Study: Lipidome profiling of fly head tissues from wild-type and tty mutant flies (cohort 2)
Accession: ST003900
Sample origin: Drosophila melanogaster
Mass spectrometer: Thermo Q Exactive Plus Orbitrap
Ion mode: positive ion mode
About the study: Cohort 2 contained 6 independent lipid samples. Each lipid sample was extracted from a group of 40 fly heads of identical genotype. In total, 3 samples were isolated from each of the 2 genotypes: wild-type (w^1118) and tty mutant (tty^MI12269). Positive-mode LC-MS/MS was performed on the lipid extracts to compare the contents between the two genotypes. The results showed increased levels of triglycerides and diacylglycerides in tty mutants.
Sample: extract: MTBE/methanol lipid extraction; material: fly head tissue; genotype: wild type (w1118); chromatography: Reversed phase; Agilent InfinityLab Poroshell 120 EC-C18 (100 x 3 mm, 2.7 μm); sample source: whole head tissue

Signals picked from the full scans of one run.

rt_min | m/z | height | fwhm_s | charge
9.57 | 574.242 | 2.2e5 | 12 | -
9.57 | 486.273 | 2.2e5 | 8 | 2
9.57 | 319.284 | 2.1e5 | 11 | -
9.57 | 441.281 | 1.7e5 | 23 | -
9.57 | 369.260 | 1.6e5 | 16 | -
9.58 | 457.300 | 6.1e5 | 11 | -
9.58 | 528.319 | 2.4e5 | 14 | -
9.58 | 384.277 | 2.0e5 | 3 | -
9.58 | 379.324 | 1.4e5 | 9 | -
9.58 | 309.239 | 1.3e5 | 5 | -
9.59 | 580.259 | 2.0e5 | 14 | -
9.59 | 663.289 | 1.4e5 | 76 | -
9.59 | 999.538 | 1.4e5 | 3 | -
9.59 | 925.359 | 1.3e5 | 13 | -
9.59 | 903.377 | 5.6e5 | 11 | -
9.59 | 336.310 | 4.0e5 | 11 | 1
9.59 | 920.403 | 2.6e5 | 16 | -
9.59 | 311.255 | 2.1e5 | 12 | -
9.59 | 430.389 | 1.9e5 | 4 | -
9.59 | 513.318 | 1.7e5 | 15 | -
9.59 | 818.546 | 1.7e5 | 6 | 2
9.59 | 1007.646 | 1.4e5 | 7 | 2
9.59 | 364.305 | 1.2e5 | 17 | -
9.60 | 975.639 | 6.9e5 | 7 | -
9.60 | 1017.687 | 3.9e5 | 5 | 1
9.60 | 340.292 | 3.4e5 | 17 | -
9.60 | 521.799 | 2.0e5 | 9 | -
9.60 | 792.002 | 1.8e5 | 6 | -
9.60 | 499.308 | 1.7e5 | 6 | -
9.60 | 510.499 | 1.6e5 | 5 | -
9.60 | 504.340 | 1.6e5 | 12 | -
9.60 | 1028.670 | 1.3e5 | 4 | -
9.60 | 454.600 | 1.2e5 | 10 | -
9.61 | 1066.687 | 8.4e5 | 11 | 1
9.61 | 378.321 | 6.0e5 | 12 | -
9.61 | 528.392 | 3.9e5 | 10 | -
9.61 | 708.342 | 2.0e5 | 8 | -
9.61 | 977.646 | 1.8e5 | 7 | -
9.61 | 1072.728 | 1.7e5 | 9 | -
9.61 | 465.295 | 1.4e5 | 15 | -
9.61 | 1045.707 | 1.3e5 | 4 | 1
9.61 | 485.252 | 1.3e5 | 5 | -
9.62 | 805.010 | 1.9e5 | 10 | -
9.62 | 1020.607 | 1.7e5 | 8 | -
9.62 | 507.799 | 1.7e5 | 8 | 2
9.62 | 531.830 | 1.7e5 | 15 | -
9.62 | 1032.151 | 1.4e5 | 7 | -
9.62 | 771.478 | 1.4e5 | 3 | -
9.62 | 334.245 | 1.4e5 | 10 | -
9.63 | 435.301 | 3.1e5 | 8 | -
9.63 | 562.308 | 2.8e5 | 14 | -
9.63 | 521.297 | 2.7e5 | 8 | -
9.63 | 305.259 | 1.6e5 | 12 | -
9.63 | 518.862 | 1.4e5 | 9 | -
9.63 | 1022.623 | 1.2e5 | 18 | -
9.64 | 581.403 | 4.0e5 | 11 | -
9.64 | 553.386 | 2.1e5 | 10 | -
9.64 | 792.504 | 2.0e5 | 4 | -
9.64 | 1042.680 | 1.4e5 | 4 | -
9.64 | 629.314 | 1.3e5 | 9 | -
9.64 | 619.917 | 1.2e5 | 12 | -
9.65 | 450.276 | 9.6e5 | 11 | -
9.65 | 333.242 | 4.5e5 | 11 | -
9.65 | 363.171 | 4.3e5 | 9 | -
9.65 | 385.153 | 4.3e5 | 12 | 1
9.65 | 976.643 | 4.2e5 | 8 | -
9.65 | 1044.705 | 3.5e5 | 5 | -
9.65 | 604.345 | 2.4e5 | 9 | 1
9.65 | 507.297 | 2.3e5 | 9 | -
9.65 | 805.512 | 1.7e5 | 11 | -
9.65 | 413.286 | 1.6e5 | 15 | -
9.65 | 621.325 | 1.5e5 | 3 | -
9.65 | 1053.683 | 1.4e5 | 10 | -
9.65 | 1031.650 | 1.4e5 | 4 | 1
9.65 | 1055.188 | 1.3e5 | 10 | -
9.66 | 374.302 | 8.8e5 | 16 | -
9.66 | 423.430 | 6.3e5 | 12 | 1
9.66 | 466.373 | 5.4e5 | 10 | -
9.66 | 547.345 | 4.9e5 | 16 | -
9.66 | 550.374 | 2.6e5 | 11 | -
9.66 | 464.313 | 2.1e5 | 9 | -
9.66 | 516.356 | 2.1e5 | 8 | -
9.66 | 439.425 | 1.7e5 | 14 | -
9.66 | 841.061 | 1.4e5 | 9 | -
9.66 | 348.346 | 1.2e5 | 15 | -
9.66 | 315.231 | 1.2e5 | 7 | -
9.66 | 627.342 | 3.9e5 | 12 | -
9.66 | 796.533 | 2.3e5 | 11 | 2
9.66 | 355.224 | 2.0e5 | 12 | -
9.66 | 541.328 | 1.3e5 | 6 | -
9.67 | 505.344 | 1.4e5 | 12 | -
9.68 | 525.363 | 8.2e5 | 13 | -
9.68 | 451.280 | 2.5e5 | 11 | -
9.68 | 306.263 | 1.2e5 | 14 | -
9.69 | 438.378 | 7.8e5 | 12 | 1
9.69 | 352.320 | 6.8e5 | 15 | 1
9.69 | 464.292 | 5.8e5 | 9 | -
9.69 | 471.329 | 3.8e5 | 9 | -
9.69 | 443.333 | 3.4e5 | 7 | -
9.69 | 620.322 | 3.4e5 | 10 | -
9.69 | 407.237 | 2.9e5 | 8 | -
9.69 | 464.357 | 2.5e5 | 11 | -
9.69 | 580.408 | 2.3e5 | 5 | -
9.69 | 775.021 | 2.1e5 | 12 | 2
9.69 | 1011.128 | 1.5e5 | 5 | -
9.69 | 467.377 | 1.5e5 | 16 | -
9.69 | 672.524 | 1.4e5 | 6 | -
9.69 | 348.310 | 1.3e5 | 16 | -
9.70 | 627.479 | 6.6e5 | 9 | 1
9.70 | 977.556 | 2.4e5 | 6 | 1
9.70 | 1021.156 | 1.5e5 | 11 | -
9.71 | 536.370 | 8.5e5 | 13 | -
9.71 | 558.352 | 6.9e5 | 15 | 1
9.71 | 956.578 | 3.4e5 | 7 | -
9.71 | 526.366 | 1.4e5 | 12 | -
9.72 | 327.241 | 2.9e5 | 11 | -
9.72 | 968.582 | 2.1e5 | 8 | 2
9.72 | 1001.655 | 9.4e5 | 8 | -
9.72 | 1043.702 | 5.1e5 | 7 | -
9.72 | 487.351 | 4.8e5 | 10 | 1
9.72 | 581.428 | 3.5e5 | 12 | -
9.72 | 957.593 | 3.0e5 | 9 | 1
9.72 | 1034.666 | 2.8e5 | 4 | -
9.72 | 375.305 | 2.8e5 | 14 | -
9.72 | 463.300 | 2.7e5 | 10 | -
9.72 | 1045.619 | 2.6e5 | 7 | -
9.72 | 999.627 | 2.6e5 | 15 | -
9.72 | 472.331 | 2.6e5 | 9 | -
9.72 | 520.305 | 2.6e5 | 7 | 2
9.72 | 354.271 | 2.4e5 | 9 | -
9.72 | 1012.640 | 2.3e5 | 8 | -
9.72 | 1003.661 | 2.3e5 | 4 | -
9.72 | 783.986 | 1.7e5 | 6 | 2
9.72 | 628.498 | 1.7e5 | 14 | -
9.72 | 534.806 | 1.7e5 | 8 | -
9.72 | 980.577 | 1.3e5 | 8 | -
9.72 | 1045.160 | 1.2e5 | 5 | -
9.73 | 774.520 | 2.2e5 | 12 | -
9.73 | 512.316 | 2.2e5 | 5 | 2
9.73 | 1011.636 | 1.9e5 | 10 | -
9.73 | 753.008 | 1.8e5 | 13 | -
9.73 | 1033.663 | 1.7e5 | 6 | -
9.73 | 827.551 | 1.7e5 | 11 | -
9.73 | 518.255 | 1.5e5 | 15 | -
9.73 | 568.416 | 1.4e5 | 10 | -
9.73 | 1010.626 | 1.2e5 | 7 | -
9.73 | 983.095 | 1.2e5 | 7 | -
9.74 | 316.177 | 4.6e5 | 12 | -
9.74 | 537.374 | 2.7e5 | 11 | -
9.74 | 567.354 | 2.0e5 | 15 | -
9.74 | 531.295 | 1.8e5 | 9 | -
9.74 | 479.975 | 1.8e5 | 8 | -
9.74 | 1004.073 | 1.7e5 | 3 | -
9.74 | 428.305 | 1.7e5 | 8 | -
9.74 | 507.267 | 1.4e5 | 7 | -
9.74 | 773.953 | 1.4e5 | 6 | -
9.74 | 1005.612 | 1.4e5 | 7 | 1
9.75 | 353.268 | 1.0e6 | 12 | -
9.75 | 1002.658 | 5.4e5 | 8 | -
9.75 | 562.298 | 5.1e5 | 15 | -
9.75 | 552.329 | 2.8e5 | 16 | 1
9.75 | 338.159 | 2.7e5 | 12 | -
9.75 | 1002.613 | 2.6e5 | 5 | 2
9.75 | 992.580 | 2.1e5 | 7 | 2
9.75 | 1013.141 | 2.1e5 | 6 | -
9.75 | 562.317 | 1.8e5 | 15 | -
9.75 | 979.573 | 1.8e5 | 7 | -
9.75 | 1046.622 | 1.7e5 | 9 | -
9.75 | 990.106 | 1.7e5 | 5 | 2
9.75 | 1045.708 | 1.2e5 | 5 | -
9.76 | 578.276 | 7.7e5 | 15 | -
9.76 | 499.782 | 3.4e5 | 5 | -
9.76 | 587.354 | 2.4e5 | 9 | -
9.76 | 1024.135 | 2.0e5 | 6 | -
9.76 | 930.634 | 1.6e5 | 7 | -
9.76 | 543.293 | 1.5e5 | 15 | -
9.76 | 774.913 | 1.4e5 | 12 | -
9.76 | 582.431 | 1.3e5 | 10 | -
9.76 | 423.350 | 1.2e5 | 11 | -
9.76 | 828.053 | 1.2e5 | 10 | -
9.77 | 525.275 | 5.0e5 | 18 | -
9.77 | 567.412 | 4.4e5 | 9 | -
9.77 | 534.304 | 2.3e5 | 8 | -
9.77 | 1034.164 | 2.1e5 | 6 | -
9.77 | 480.641 | 1.8e5 | 12 | -
9.77 | 484.318 | 1.6e5 | 6 | -
9.77 | 1030.680 | 1.6e5 | 9 | 1
9.77 | 395.276 | 1.6e5 | 13 | -
9.77 | 499.267 | 1.5e5 | 9 | -
9.78 | 533.340 | 6.6e5 | 19 | -
9.78 | 391.224 | 4.5e5 | 13 | 1
9.78 | 600.257 | 3.0e5 | 14 | -
9.78 | 327.241 | 1.7e5 | 3 | -
9.78 | 584.280 | 1.4e5 | 14 | -
9.78 | 533.884 | 1.4e5 | 41 | -
9.79 | 982.092 | 3.2e5 | 8 | -
9.79 | 491.292 | 2.8e5 | 13 | 2
9.79 | 534.227 | 1.9e5 | 13 | -
9.79 | 764.422 | 1.2e5 | 8 | -
9.79 | 980.075 | 1.2e5 | 6 | -
9.79 | 983.596 | 2.4e5 | 11 | -
9.79 | 947.608 | 2.3e5 | 4 | -
9.79 | 593.326 | 1.6e5 | 7 | 1
9.79 | 749.922 | 1.6e5 | 12 | -
9.80 | 427.302 | 6.2e5 | 11 | -
9.80 | 1003.573 | 5.4e5 | 13 | 1
9.80 | 399.307 | 3.8e5 | 11 | -
9.80 | 353.130 | 2.3e5 | 10 | 1
9.80 | 581.359 | 2.1e5 | 9 | -
9.80 | 313.234 | 1.5e5 | 7 | -
9.80 | 908.457 | 1.4e5 | 13 | -
9.81 | 499.281 | 6.1e5 | 10 | 1
9.81 | 422.347 | 4.4e5 | 14 | -
9.81 | 1025.554 | 2.0e5 | 8 | -
9.81 | 730.493 | 1.8e5 | 8 | -
9.81 | 352.344 | 1.7e5 | 7 | -
9.81 | 505.298 | 1.7e5 | 12 | -
9.81 | 534.343 | 1.6e5 | 12 | -
9.81 | 993.584 | 1.5e5 | 8 | -
9.82 | 337.156 | 9.8e5 | 13 | -
9.82 | 452.321 | 1.7e5 | 5 | -
9.82 | 548.310 | 1.3e5 | 16 | -
9.83 | 579.279 | 2.6e5 | 15 | -
9.83 | 805.538 | 1.8e5 | 7 | 2
9.83 | 619.342 | 1.5e5 | 6 | -
9.83 | 379.237 | 1.2e5 | 12 | -
9.83 | 339.231 | 1.2e5 | 11 | -
9.84 | 913.412 | 4.8e5 | 8 | 1
9.84 | 504.342 | 4.3e5 | 10 | 1
9.84 | 559.173 | 3.7e5 | 8 | -
9.84 | 886.608 | 2.3e5 | 8 | 1
9.84 | 563.301 | 1.7e5 | 13 | -
9.84 | 730.995 | 1.5e5 | 6 | -
9.84 | 441.228 | 1.4e5 | 2 | -
9.84 | 409.292 | 1.3e5 | 19 | -
9.84 | 360.231 | 1.3e5 | 14 | -
9.85 | 752.506 | 2.2e5 | 6 | 1
9.85 | 395.356 | 1.8e5 | 7 | -
9.85 | 784.027 | 1.7e5 | 11 | -
9.85 | 482.359 | 8.5e5 | 11 | -
9.85 | 653.495 | 2.3e5 | 7 | -
9.85 | 763.922 | 1.9e5 | 9 | -
9.85 | 775.415 | 1.7e5 | 2 | -
9.85 | 307.055 | 1.6e5 | 11 | -
9.86 | 606.274 | 3.7e5 | 19 | -
9.86 | 1026.557 | 1.2e5 | 13 | -
9.87 | 378.321 | 3.5e5 | 11 | 1
9.87 | 369.222 | 2.9e5 | 11 | -
9.87 | 761.512 | 1.8e5 | 18 | -
9.88 | 312.261 | 7.5e5 | 9 | -
9.88 | 394.352 | 7.1e5 | 14 | -
9.88 | 383.276 | 6.2e5 | 9 | 1
9.88 | 425.287 | 4.6e5 | 9 | 1
9.88 | 783.525 | 2.2e5 | 6 | -
9.88 | 554.175 | 1.8e5 | 11 | 1
9.88 | 560.176 | 1.5e5 | 7 | -
9.88 | 849.564 | 1.4e5 | 4 | -
9.88 | 846.614 | 1.2e5 | 5 | -
9.89 | 483.363 | 2.3e5 | 10 | -
9.90 | 679.511 | 5.6e5 | 7 | 1
9.90 | 374.326 | 4.5e5 | 11 | -
9.90 | 762.013 | 2.2e5 | 9 | -
9.90 | 348.302 | 2.0e5 | 7 | -
9.90 | 377.246 | 1.6e5 | 11 | -
9.90 | 512.334 | 1.3e5 | 12 | -
9.91 | 331.275 | 2.1e5 | 8 | -
9.91 | 570.352 | 1.6e5 | 8 | -
9.91 | 708.480 | 1.4e5 | 5 | 2
9.91 | 688.277 | 1.2e5 | 14 | -
9.91 | 420.331 | 4.7e5 | 11 | 1
9.91 | 782.398 | 3.4e5 | 12 | 1
9.91 | 535.317 | 2.6e5 | 8 | -
9.91 | 852.476 | 2.5e5 | 10 | -
9.91 | 584.472 | 2.5e5 | 12 | -
9.91 | 739.499 | 2.4e5 | 9 | 2
9.91 | 842.582 | 2.3e5 | 9 | 1
9.91 | 320.200 | 1.7e5 | 12 | -
9.91 | 439.282 | 1.5e5 | 22 | -
9.92 | 786.349 | 1.1e6 | 10 | 1
9.92 | 540.446 | 3.9e5 | 12 | 1
9.92 | 548.370 | 2.6e5 | 11 | -
9.92 | 303.232 | 2.1e5 | 13 | -
9.92 | 942.627 | 1.8e5 | 5 | 1
9.92 | 490.409 | 1.6e5 | 8 | -
9.92 | 866.491 | 1.5e5 | 10 | -
9.92 | 686.468 | 1.4e5 | 9 | 2
9.92 | 635.098 | 1.3e5 | 4 | -
9.93 | 433.253 | 3.5e5 | 12 | -
9.95 | 462.296 | 1.1e6 | 23 | 1
9.95 | 394.337 | 3.8e5 | 11 | 1
9.95 | 309.239 | 3.4e5 | 11 | 1
9.95 | 717.486 | 1.9e5 | 13 | 1
9.96 | 781.394 | 7.6e5 | 12 | -
9.96 | 851.472 | 4.3e5 | 12 | -
9.96 | 353.341 | 4.2e5 | 13 | -
9.96 | 490.290 | 4.0e5 | 13 | -
9.96 | 371.351 | 3.4e5 | 10 | 1
9.96 | 764.367 | 3.3e5 | 8 | -
9.96 | 865.488 | 2.6e5 | 12 | -
9.96 | 920.615 | 2.3e5 | 11 | 1
9.96 | 802.323 | 1.5e5 | 10 | 1
9.96 | 919.613 | 1.5e5 | 8 | -
9.96 | 943.129 | 1.3e5 | 6 | -
9.97 | 798.556 | 1.9e5 | 10 | 1
9.97 | 695.473 | 1.7e5 | 11 | -
9.97 | 333.299 | 1.3e5 | 14 | -
9.98 | 421.271 | 1.8e5 | 45 | -
9.99 | 695.975 | 1.6e5 | 15 | -
9.99 | 673.961 | 1.2e5 | 7 | -
10.00 | 511.317 | 1.0e6 | 11 | 1
10.00 | 506.324 | 3.2e5 | 13 | 1
10.00 | 489.335 | 3.0e5 | 12 | -
10.00 | 717.988 | 1.7e5 | 12 | -
10.00 | 765.371 | 1.4e5 | 11 | -
10.00 | 484.277 | 1.3e5 | 15 | -
10.01 | 350.326 | 3.3e5 | 14 | -
10.01 | 367.245 | 2.3e5 | 11 | 1
10.01 | 754.530 | 1.5e5 | 14 | 1
10.01 | 619.754 | 1.4e5 | 5 | 3
10.04 | 691.313 | 2.8e5 | 9 | -
10.04 | 756.436 | 3.9e5 | 12 | 1
10.04 | 391.318 | 2.7e5 | 10 | 1
10.04 | 770.451 | 2.6e5 | 11 | 1
10.04 | 899.103 | 2.1e5 | 11 | -
10.04 | 921.116 | 1.7e5 | 11 | -
10.04 | 673.460 | 1.4e5 | 10 | -
10.05 | 317.268 | 4.1e5 | 16 | -
10.05 | 496.420 | 4.0e5 | 15 | -
10.05 | 686.357 | 3.9e5 | 12 | 1
10.05 | 334.295 | 2.3e5 | 18 | -
10.05 | 561.333 | 2.2e5 | 12 | 1
10.05 | 541.334 | 1.4e5 | 12 | -
10.06 | 651.447 | 1.3e5 | 14 | -
10.08 | 898.601 | 1.9e5 | 12 | -
10.11 | 877.090 | 2.7e5 | 12 | 2
10.12 | 590.404 | 1.2e5 | 8 | -
10.13 | 321.240 | 2.7e5 | 13 | -
10.13 | 987.548 | 1.6e5 | 5 | 1
10.14 | 369.161 | 6.7e5 | 11 | 1
10.14 | 854.575 | 4.0e5 | 11 | 2
10.14 | 417.302 | 4.0e5 | 10 | 1
10.14 | 741.289 | 2.3e5 | 12 | -
10.14 | 654.833 | 1.9e5 | 8 | -
10.15 | 639.311 | 6.2e5 | 11 | -
10.15 | 352.179 | 4.4e5 | 11 | 1
10.15 | 656.809 | 3.4e5 | 8 | 2
10.15 | 710.394 | 3.4e5 | 11 | -
10.15 | 876.588 | 2.9e5 | 13 | -
10.15 | 348.232 | 2.5e5 | 10 | 1
10.15 | 668.347 | 1.7e5 | 11 | -
10.15 | 695.358 | 1.6e5 | 17 | -
10.16 | 659.788 | 3.6e5 | 8 | 1
10.17 | 368.153 | 1.8e5 | 11 | -
10.17 | 353.187 | 1.6e5 | 6 | -
10.17 | 330.197 | 1.3e5 | 11 | -
10.17 | 726.416 | 5.5e5 | 11 | 1
10.17 | 677.267 | 1.3e5 | 11 | -
10.18 | 697.362 | 4.1e5 | 11 | 1
10.18 | 711.397 | 1.7e5 | 12 | -
10.18 | 696.352 | 1.2e5 | 17 | -
10.19 | 452.394 | 4.1e5 | 16 | -
10.19 | 467.313 | 1.7e5 | 15 | 1
10.20 | 817.538 | 1.3e5 | 9 | 2
10.21 | 1013.563 | 7.5e5 | 9 | 1
10.21 | 427.320 | 3.7e5 | 13 | 1
10.21 | 441.300 | 1.2e5 | 13 | -
10.22 | 337.273 | 1.0e6 | 12 | 1
10.22 | 832.562 | 5.0e5 | 12 | 1
10.22 | 515.351 | 4.1e5 | 11 | 1
10.22 | 400.342 | 3.6e5 | 13 | 1
10.22 | 374.317 | 2.5e5 | 10 | -
10.22 | 684.369 | 1.5e5 | 12 | -
10.22 | 925.359 | 1.4e5 | 13 | -
10.22 | 388.305 | 1.2e5 | 12 | -
10.22 | 403.262 | 1.2e5 | 11 | -
10.23 | 395.238 | 1.6e5 | 12 | -
10.23 | 795.525 | 1.3e5 | 13 | 2
10.25 | 903.377 | 6.6e5 | 15 | 1
10.25 | 833.064 | 4.1e5 | 14 | 1
10.25 | 920.404 | 3.7e5 | 15 | -
10.25 | 415.335 | 3.0e5 | 14 | -
10.25 | 459.269 | 2.8e5 | 9 | -
10.25 | 457.349 | 1.6e5 | 7 | 1
10.25 | 626.483 | 1.3e5 | 14 | -
10.28 | 394.243 | 5.5e5 | 13 | -
10.28 | 921.408 | 1.9e5 | 13 | -
10.28 | 447.284 | 1.6e5 | 33 | 1
10.29 | 466.329 | 8.5e5 | 18 | 1
10.29 | 810.549 | 5.0e5 | 13 | 2
10.29 | 393.260 | 3.4e5 | 13 | 1
10.30 | 628.355 | 3.3e5 | 13 | 1
10.30 | 788.535 | 5.2e5 | 14 | 2
10.30 | 554.344 | 2.9e5 | 18 | 1
10.31 | 789.539 | 2.2e5 | 11 | -
10.32 | 343.284 | 1.5e5 | 12 | 1
10.34 | 669.331 | 4.0e5 | 14 | 1
10.34 | 691.312 | 4.0e5 | 14 | 1
10.34 | 767.024 | 3.9e5 | 13 | 2
10.34 | 583.384 | 2.9e5 | 12 | 1
10.34 | 357.383 | 1.4e5 | 11 | -
